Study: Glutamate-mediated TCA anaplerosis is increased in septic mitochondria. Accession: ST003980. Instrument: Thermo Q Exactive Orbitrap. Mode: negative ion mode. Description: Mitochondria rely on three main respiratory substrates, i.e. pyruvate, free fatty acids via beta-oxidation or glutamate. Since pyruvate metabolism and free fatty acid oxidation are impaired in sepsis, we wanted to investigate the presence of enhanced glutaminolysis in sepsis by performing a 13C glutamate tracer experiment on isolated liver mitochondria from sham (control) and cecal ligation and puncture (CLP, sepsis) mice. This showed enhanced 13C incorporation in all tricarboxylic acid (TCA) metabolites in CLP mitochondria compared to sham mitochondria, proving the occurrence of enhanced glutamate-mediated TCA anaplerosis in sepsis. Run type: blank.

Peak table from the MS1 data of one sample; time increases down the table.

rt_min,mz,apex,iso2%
31.35,401.340,1.4e5,-
31.36,374.282,3.3e5,-
31.36,341.318,1.9e5,-
31.36,542.427,1.2e5,-
31.37,297.244,2.8e6,-
31.37,526.461,5.8e5,-
31.37,596.503,1.2e5,-
31.39,297.281,2.1e5,-
31.39,521.084,1.9e5,-
31.40,301.161,1.4e6,-
31.40,341.271,4.6e5,-
31.40,393.296,3.1e5,-
31.41,806.496,1.3e5,-
31.41,555.532,1.2e5,-
31.41,227.214,1.2e5,-
31.42,440.351,2.9e5,-
31.42,283.240,1.9e5,-
31.42,213.075,1.4e5,-
31.44,321.211,6.2e5,-
31.44,612.533,3.9e5,-
31.44,248.203,2.8e5,-
31.44,371.329,1.8e5,-
31.44,411.360,1.2e5,-
31.45,769.501,3.4e5,-
31.48,592.507,3.0e5,-
31.48,581.466,1.9e5,-
31.49,579.495,7.9e5,-
31.49,332.272,7.3e5,-
31.49,542.455,5.1e5,-
31.49,353.216,4.4e5,-
31.49,449.413,3.4e5,-
31.49,430.355,1.8e5,-
31.49,499.413,1.5e5,-
31.50,311.260,2.5e5,-
31.50,600.534,1.6e5,-
31.51,487.413,2.9e5,-
31.52,446.293,5.3e5,-
31.52,272.224,1.5e5,-
31.53,578.492,2.1e6,-
31.53,379.370,2.1e6,4
